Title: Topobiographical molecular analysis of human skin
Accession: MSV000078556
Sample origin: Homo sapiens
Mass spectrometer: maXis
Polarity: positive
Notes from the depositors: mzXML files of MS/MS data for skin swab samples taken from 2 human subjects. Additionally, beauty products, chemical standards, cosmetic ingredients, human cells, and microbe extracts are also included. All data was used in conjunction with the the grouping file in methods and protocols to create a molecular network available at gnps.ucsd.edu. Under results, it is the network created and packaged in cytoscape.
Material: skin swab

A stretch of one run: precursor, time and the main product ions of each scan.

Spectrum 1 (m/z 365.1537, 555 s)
129.9911	63
158.9710	74
243.0955	70
362.2200	100

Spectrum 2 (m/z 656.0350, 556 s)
101.0989	11
115.1099	29
173.1521	100
174.1538	16
175.1337	29
214.1557	23
231.1951	61
232.1984	27
233.1766	31
251.1783	14
269.7212	43
270.2216	30
289.2379	15
298.7397	29
299.2367	19
301.2207	17
307.2463	13
308.2452	13
311.2133	16
327.7613	28
330.2363	11
347.2698	16
359.2559	15
414.8723	12
472.8564	16
502.3794	17
560.9154	18
650.9460	12

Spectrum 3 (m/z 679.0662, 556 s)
115.1122	40
134.9982	23
173.1541	38
199.1292	24
277.9241	24
292.3011	25
337.1028	100
338.1156	38
365.1324	81
366.1372	31
371.1131	23
397.3606	28
440.9019	23
482.3782	23
632.5931	31
637.8796	24
655.9859	26
656.4919	26
660.4764	27
663.4460	23
670.0371	25
670.5154	41
674.9948	27
675.4981	38
675.9854	45
676.4689	74
676.9773	25
677.4563	100

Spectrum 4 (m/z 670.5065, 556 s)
173.1534	8
231.1961	4
658.9733	5
659.4725	4
666.9885	94
667.4895	100
667.9918	55
668.4895	29
668.9928	6

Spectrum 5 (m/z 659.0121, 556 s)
115.1096	27
116.1156	14
117.0914	20
173.1536	85
175.1322	24
214.1516	18
231.1958	40
233.1753	15
241.1981	22
243.1743	15
269.7210	14
272.1940	28
289.2380	20
291.2164	14
298.7371	25
299.2476	21
301.2181	42
327.7545	24
347.2859	18
405.3270	11
415.3357	12
446.3148	14
543.3807	14
655.8365	12
655.9956	100
656.4982	96
656.9988	52
657.4952	28

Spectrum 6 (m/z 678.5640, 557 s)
107.9684	13
115.1133	37
117.0903	23
173.1522	27
174.1543	14
291.1868	13
337.1019	31
356.2732	15
365.1365	46
366.1376	26
371.2351	16
410.2559	13
495.2607	16
511.7487	14
522.8407	14
523.1135	15
656.5163	15
663.4314	14
663.4600	19
669.9921	21
670.0248	23
670.5154	23
671.0098	19
674.9731	49
675.4771	100
675.9804	50
676.4695	26
676.8802	14

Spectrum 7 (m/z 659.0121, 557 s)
115.1111	47
159.1388	12
173.1524	95
174.1560	17
175.1342	22
214.1543	20
231.1936	64
233.1745	28
241.1974	13
243.1780	42
269.7170	29
270.2220	15
272.2028	15
289.2345	15
291.2167	19
298.7415	19
299.2431	17
299.7473	13
301.7205	13
327.7609	17
347.2774	17
357.2809	15
371.2442	15
386.3028	16
655.9960	75
656.4976	87
657.0012	100
657.5000	27

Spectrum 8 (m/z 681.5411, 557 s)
107.9684	5
115.1120	8
117.0900	6
159.1413	5
173.1546	14
175.1501	7
231.1985	10
243.0941	5
270.2219	5
289.2339	7
337.1045	10
338.0986	7
356.1268	5
365.1370	8
388.2303	5
445.8410	5
601.3058	5
656.0019	6
656.4892	7
665.4716	5
670.5103	6
677.4471	7
677.9600	6
678.4521	9
678.5248	100
679.0276	77
679.5250	58
680.0281	17

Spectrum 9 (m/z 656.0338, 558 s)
115.1115	33
117.0909	33
159.1363	8
173.1529	100
174.1550	9
175.1345	11
214.1561	23
231.1938	42
232.1991	10
233.1731	38
241.1945	14
243.1762	20
269.7189	15
270.2171	8
272.1968	14
272.6985	10
289.2353	19
291.2158	11
298.7395	24
299.2458	15
301.2191	8
307.7480	8
327.7620	18
328.2599	21
347.2754	16
356.7798	8
386.3028	9
472.8608	10

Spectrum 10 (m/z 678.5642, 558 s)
101.0947	14
115.1118	17
117.0925	28
201.8680	13
231.1938	16
233.1731	17
241.1978	14
269.7156	14
272.9184	14
337.1078	54
338.1005	20
365.1337	43
366.1411	17
391.8664	12
425.3402	13
439.3289	12
483.3648	13
489.8160	15
607.2195	12
612.9503	14
656.4985	19
670.0056	29
670.5160	19
674.9724	41
675.4793	100
675.9740	59
676.4796	24
676.6656	12

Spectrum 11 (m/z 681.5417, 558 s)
117.1160	4
173.1522	9
174.1622	6
231.1959	4
312.7606	4
337.1038	11
359.9000	4
365.1371	9
366.1424	5
373.2951	4
482.8710	5
543.3823	5
656.4951	7
663.4542	4
670.0159	4
670.5078	5
677.9554	8
678.0167	6
678.4537	11
678.5239	100
679.0292	78
679.1417	5
679.4638	5
679.5255	58
680.0336	13

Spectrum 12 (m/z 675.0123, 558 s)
98.0673	35
107.9663	35
115.1117	54
173.1522	100
175.1325	70
232.2023	39
255.2163	39
292.2158	35
312.7521	40
331.1555	49
337.0977	65
356.0331	33
365.1354	98
369.7924	37
406.3311	49
446.2526	33
501.9020	44
515.0283	42
666.4363	35
666.4710	96
670.5140	61
670.9655	95
671.4944	81
671.9683	95
672.1507	35
672.4895	56
672.5518	35
673.4584	46

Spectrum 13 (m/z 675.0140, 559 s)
117.0887	54
173.1532	96
231.1967	49
251.1593	36
280.1824	36
284.7300	33
289.2387	61
337.1000	72
365.1392	58
369.8196	39
405.7708	37
507.8485	45
550.7207	39
593.6866	43
612.7197	34
656.5137	69
663.7914	34
666.9676	42
670.5057	93
670.9758	72
671.4709	100
671.9763	46
672.0256	55
672.4938	40

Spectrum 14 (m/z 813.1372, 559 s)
115.1113	14
117.0899	6
173.1526	17
174.1558	7
231.1955	7
801.5876	5
809.6143	57
810.1165	100
810.6194	50
811.1183	25
811.6146	10

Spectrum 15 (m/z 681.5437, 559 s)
115.1123	6
117.0890	6
173.1528	8
231.1999	5
337.1087	9
365.1353	12
366.1469	5
367.1457	5
409.3188	4
655.9800	5
670.0167	10
677.4690	8
677.9498	8
678.4539	7
678.5234	92
679.0280	100
679.4407	5
679.5313	65
680.0246	21

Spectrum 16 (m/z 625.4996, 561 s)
97.0992	56
130.9905	54
173.1579	54
175.0189	59
210.1174	56
214.1552	64
233.1792	100
239.1769	64
249.2117	54
269.7189	54
270.2224	67
272.1967	56
293.1789	54
301.2126	64
322.8607	62
327.2552	59
330.2509	62
347.2706	54
355.2014	59
355.8612	51
357.2803	54
364.8130	59
369.7870	67
390.0548	67
408.3060	54
425.2835	51
453.3159	54
606.6376	56

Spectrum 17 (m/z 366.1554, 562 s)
101.0609	87
136.9549	96
141.1135	96
194.1694	100

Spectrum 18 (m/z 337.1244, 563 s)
109.1015	95
122.1083	100
158.9636	91
187.1447	95
299.1527	86
322.3143	100

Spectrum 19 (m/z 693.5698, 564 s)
107.9665	59
115.1118	95
117.0936	76
127.1463	51
129.9867	51
141.1182	62
147.1206	54
159.1391	68
165.0927	62
173.1517	97
175.1305	59
190.9032	68
233.1747	81
236.9804	54
282.2748	70
292.2978	92
298.7402	59
327.2552	54
360.8669	62
386.7596	54
431.3030	62
495.7263	57
547.6506	57
645.4996	59
646.4041	59
674.6592	57
685.5103	100
686.0367	84

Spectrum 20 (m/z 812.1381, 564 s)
115.1103	9
117.0905	8
173.1533	24
233.1756	5
809.6154	100
810.1181	87
810.6183	54

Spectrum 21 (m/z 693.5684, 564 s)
107.9644	29
115.0757	20
115.1115	46
116.1156	17
117.0909	37
156.1386	19
173.1539	100
212.1742	18
231.1942	44
243.1720	22
243.9477	17
270.7225	18
330.2326	17
478.7780	19
538.6936	17
612.4982	16
623.7036	20
677.6598	26
684.9640	19
685.0137	57
685.5139	32
686.3696	18
687.1147	16
687.9905	28
688.4860	16

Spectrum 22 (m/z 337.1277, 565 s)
179.1779	100
282.2461	90
301.2228	100

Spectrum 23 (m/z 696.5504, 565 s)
115.1105	8
117.0911	18
129.9889	4
158.1273	5
159.1340	5
173.1518	9
174.1545	5
175.1322	5
234.1716	4
269.7323	4
280.2955	8
301.7198	5
310.2961	6
360.8620	6
429.2820	7
487.3325	5
545.6747	4
685.0186	11
685.5181	6
686.0200	8
692.4996	5
692.8384	4
692.9326	5
693.5308	80
694.0303	100
694.5347	62
695.0369	20

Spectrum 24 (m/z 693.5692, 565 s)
115.1126	28
117.0905	31
159.1380	16
173.1532	35
174.1552	11
175.1344	28
214.1495	12
231.1933	34
233.1793	17
234.1772	17
264.2646	14
309.2726	19
338.2834	11
489.5610	12
546.3665	12
685.0225	100
685.5218	25
686.0276	28
687.4964	14
690.7880	12
691.4999	17
692.0396	12

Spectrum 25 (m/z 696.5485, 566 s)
107.9676	5
115.1115	9
117.0908	17
166.1313	5
173.1534	17
175.1287	5
175.1608	5
233.1759	7
292.3058	5
302.2102	4
347.2869	5
356.7839	7
405.3155	4
429.2755	5
447.2823	5
685.0157	5
685.5154	17
686.0252	4
686.5225	4
687.4869	5
693.5300	94
694.0309	100
694.1254	5
694.5342	47
695.0355	11

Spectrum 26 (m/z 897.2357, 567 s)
115.1127	56
117.0910	95
141.1183	29
173.1532	100
174.1547	30
231.1967	55
233.1726	30
234.1785	32
243.9606	30
289.2400	21
291.2125	29
335.8821	29
365.1359	33
369.7848	26
407.2863	35
445.3426	32
573.7488	30
708.7650	30
814.5884	30
815.0649	21
815.5833	38
820.5865	32
854.6395	24
887.4122	35
893.5861	24
894.6821	32

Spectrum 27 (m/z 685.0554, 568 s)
115.1147	29
117.0900	49
173.1525	100
174.1552	38
175.1336	25
231.1973	60
232.2034	19
233.1763	32
247.8229	21
269.7231	47
291.2222	22
298.7379	25
299.2361	60
301.2159	37
327.7570	33
337.2243	18
365.2813	18
366.1395	21
368.2921	21
371.2320	27
415.3180	20
483.3639	18
601.4256	19
678.4808	20
681.8408	26
682.1956	30
682.8379	27
683.1508	21

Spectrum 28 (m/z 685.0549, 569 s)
115.1111	42
117.0899	37
173.1530	100
175.1317	14
231.1933	58
233.1783	36
233.2021	17
241.2019	16
243.1783	22
251.1925	20
269.7214	77
270.2219	18
289.2363	38
290.2414	17
298.7367	30
327.7610	51
330.2434	14
347.2803	15
356.7834	25
359.2537	23
365.2978	18
365.7879	18
385.8050	32
406.3238	16
414.8259	24
465.3230	14
683.1539	19
683.5031	26

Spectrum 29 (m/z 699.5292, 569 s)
173.1531	6
696.0103	70
696.5121	100
697.0129	55
697.5132	16
698.0164	8

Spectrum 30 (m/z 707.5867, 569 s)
107.9624	21
115.1109	18
117.0899	47
184.8833	17
192.9358	17
227.2000	48
230.2014	18
290.7296	23
292.2231	18
311.2952	17
337.1075	24
364.7560	16
365.1353	81
366.1402	45
454.8581	18
495.2671	19
495.8725	24
537.7115	18
551.3305	17
579.7886	18
684.9904	24
699.5189	17
703.0072	19
703.9902	100
704.1885	17
704.5022	80
704.9891	61
705.4886	54

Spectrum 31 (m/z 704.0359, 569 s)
117.0897	33
173.1555	36
227.1978	19
249.9401	18
264.2844	19
293.8703	19
309.2081	18
355.0853	18
365.1322	100
369.7892	19
388.2115	18
389.8467	20
433.0721	19
464.8759	16
495.8813	29
622.7014	19
685.5161	18
692.5510	22
699.4888	20
699.8795	19
699.9901	24
700.4955	52
700.9901	29
701.3267	18
701.5364	24
702.1731	20
702.4875	25
702.5270	17

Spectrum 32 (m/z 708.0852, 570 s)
117.0926	18
173.1514	18
231.1942	28
282.9484	12
291.2182	14
311.2815	12
341.7707	13
365.1355	56
366.1386	38
367.1465	17
369.8737	11
370.2485	12
388.2706	11
397.0639	12
435.9320	13
486.8780	11
655.0925	12
699.5322	20
701.7854	14
702.1436	13
703.9955	20
704.4946	41
704.9958	46
705.0652	11
705.5050	34
706.0140	22
706.4750	100
706.5364	11

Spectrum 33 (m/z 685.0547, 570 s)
115.1129	40
117.0903	36
173.1534	100
175.1347	19
231.1957	60
232.1936	16
233.1754	42
249.2066	16
269.7198	16
270.2193	16
272.6971	19
289.2371	26
291.2134	22
298.7410	30
299.2460	29
310.2261	19
327.7639	27
328.2623	22
347.2810	38
349.2597	16
356.7819	24
357.2853	15
359.7690	19
385.8084	15
405.3286	17
481.8723	16
598.4578	17
681.1840	15

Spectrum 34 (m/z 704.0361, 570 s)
115.1100	18
117.0947	23
133.0924	16
157.1266	16
161.9353	15
173.1526	52
174.1555	18
231.1921	34
331.2057	15
365.1358	100
365.2311	15
369.7972	15
400.8921	15
484.2451	20
583.7549	15
592.7480	15
671.4001	18
679.1134	19
689.5255	16
691.9866	17
699.0336	19
699.4957	27
699.9910	80
700.4998	48
700.5656	16
700.9931	14
701.6485	15
702.5359	14

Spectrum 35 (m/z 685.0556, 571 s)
108.0843	12
115.0763	16
115.1132	56
117.0901	31
173.1531	100
174.1533	16
175.1328	17
214.1543	19
231.1969	66
233.1739	46
249.2084	18
269.7198	33
272.1999	20
289.2383	23
298.7404	32
299.2430	16
301.2178	26
327.7610	24
330.2386	18
347.2773	17
356.7807	16
359.2643	12
367.2715	14
385.8011	23
386.3034	19
415.3199	16
619.4287	12
681.9915	17

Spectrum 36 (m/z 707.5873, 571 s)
116.1147	15
117.0924	11
173.1544	25
175.1288	13
215.1705	12
227.2014	19
231.1954	13
234.1912	12
247.2035	12
251.1862	12
269.7160	11
345.9066	12
365.1363	100
366.1452	22
370.7931	12
515.8957	13
538.6938	11
551.3390	16
638.8491	14
685.0422	12
686.4792	11
699.0386	17
700.1633	12
700.5240	12
703.9987	41
704.4925	49
704.9987	65
705.5034	34

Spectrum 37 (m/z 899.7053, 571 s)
116.1178	8
173.1540	32
175.1346	12
214.1539	9
231.1940	8
232.2026	8
243.9415	9
265.8495	7
284.8173	8
291.2174	8
300.7779	9
356.7806	8
365.1409	7
501.8849	7
543.3598	8
698.4890	14
698.9861	9
699.4830	8
706.9820	11
815.1164	9
848.6372	8
879.3989	8
895.2646	8
896.2821	8
896.6779	100
897.1790	69
897.6797	61
898.1877	26

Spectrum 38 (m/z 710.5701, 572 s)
115.1116	5
117.0925	9
173.1514	10
175.1338	8
211.2428	5
227.1991	5
233.1788	5
284.8159	8
327.0862	5
365.1333	11
366.1366	11
371.2970	7
387.0724	5
441.8292	5
622.6813	5
685.0059	6
694.5928	5
699.5375	5
706.9774	7
707.4706	8
707.5474	100
707.7255	5
707.9840	5
708.0488	91
708.1508	7
708.5480	49
708.6976	6
709.0458	23

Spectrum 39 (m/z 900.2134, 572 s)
115.1116	25
173.1524	26
174.1520	8
175.1347	17
185.1348	12
231.1958	11
232.2007	16
233.1760	14
234.2278	9
291.2192	9
299.1114	9
371.2434	10
381.8331	10
389.2384	9
439.3462	9
486.3731	10
563.3855	9
698.4977	17
699.9850	9
700.4843	9
754.6164	10
896.6741	89
897.0085	10
897.1796	100
897.4950	15
897.6810	56
898.1778	28
898.6729	11

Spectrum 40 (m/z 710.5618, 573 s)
115.1165	10
117.0903	7
159.1365	6
173.1495	11
175.1346	7
191.1724	7
227.1989	9
228.2030	7
231.1949	6
296.9011	7
347.2946	7
365.1351	18
366.1422	10
543.8326	10
551.3369	7
685.5081	9
699.0222	11
699.5437	14
700.0460	9
706.4739	15
706.9792	10
707.4756	8
707.5464	84
707.9716	11
708.0485	100
708.4910	10
708.5502	43
709.0509	36

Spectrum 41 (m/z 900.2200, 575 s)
115.1114	14
117.0896	23
139.1084	8
173.1518	17
174.1520	7
175.1339	12
231.1906	18
233.1754	19
251.1894	8
287.1439	8
309.2359	8
369.2693	8
430.2507	9
474.7928	7
554.4387	9
698.4966	7
829.6606	7
888.6654	10
890.6602	12
896.6784	87
897.0798	11
897.1755	95
897.2567	8
897.6818	100
898.1768	31
898.2540	12
898.3993	7
898.6805	23

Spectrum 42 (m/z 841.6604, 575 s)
115.0748	10
115.1124	17
117.0915	20
118.0930	8
156.1240	11
173.1521	37
175.1306	8
185.1431	9
231.1933	22
234.1701	8
247.1258	8
269.7230	9
289.2348	12
298.7440	8
341.2574	13
369.2691	10
369.7897	10
371.2363	13
428.3112	9
543.3951	10
621.4475	10
698.9929	9
835.6111	9
836.6517	10
838.6385	81
839.1356	100
839.6414	85
840.1445	47

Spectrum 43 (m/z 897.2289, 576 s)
97.1032	14
115.0777	19
115.1127	24
117.0903	24
118.0973	16
157.1267	16
173.1527	70
185.1377	14
214.1542	21
231.1944	100
233.1729	23
269.7229	17
272.6959	16
289.2409	29
321.9614	14
369.2622	14
408.3024	17
429.2751	19
447.3170	16
538.4177	14
540.4171	16
601.4246	20
631.2545	14
778.0461	14
814.8507	16
829.4213	15
862.0175	19
893.5444	15

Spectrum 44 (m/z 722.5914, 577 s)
115.1139	71
117.0910	80
137.1062	43
173.1522	100
192.9424	41
231.1921	63
258.2366	51
351.7513	45
389.2503	45
452.8250	41
622.4285	49
637.4431	47
643.6926	43
670.8123	41
690.4493	43
705.5134	63
714.0461	71
716.0561	43
719.2649	45
719.8543	53
720.2188	73
720.4832	41
720.8842	41

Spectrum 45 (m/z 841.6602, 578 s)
114.9468	5
115.1129	23
117.0922	8
173.1531	17
175.1320	7
185.1375	6
214.1509	5
231.1935	10
232.2132	5
233.1725	12
234.1794	5
241.2012	5
243.1721	6
269.7194	7
291.2157	7
367.2740	5
369.2815	5
376.9577	5
429.2942	7
487.3231	7
597.5541	5
805.6310	5
830.6378	11
836.5759	5
838.6378	100
839.1372	82
839.6401	73
840.1447	19

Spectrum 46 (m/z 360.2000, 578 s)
105.0336	27
107.9660	25
112.0177	8
163.0741	100
164.0784	24
181.0886	9
192.9503	5
213.0208	10
214.9286	8
222.1141	10

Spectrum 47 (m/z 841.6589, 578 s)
117.0913	6
173.1533	8
175.1347	7
231.1942	9
830.1193	5
830.6110	4
838.6365	79
839.1361	100
839.6367	70
840.1357	27

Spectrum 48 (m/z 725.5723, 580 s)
117.0913	7
173.1535	10
231.1969	6
714.0416	7
714.5422	5
722.5525	86
723.0553	100
723.5554	50
724.0576	16

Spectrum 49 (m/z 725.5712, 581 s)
115.1119	10
117.0911	4
173.1532	11
231.1957	5
233.1724	5
714.0382	7
714.5363	7
722.5518	99
723.0520	100
723.5527	50
724.0547	13

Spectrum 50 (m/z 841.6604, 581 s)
115.1097	14
117.0915	9
173.1530	24
175.1310	8
231.1945	27
233.1735	8
289.2387	7
298.7341	5
838.6365	90
839.1374	100
839.6366	64
839.8167	4
840.1382	32

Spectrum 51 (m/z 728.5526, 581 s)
115.1111	5
173.1543	6
725.0283	88
725.5302	100
726.0339	53
726.5303	20
727.0373	5
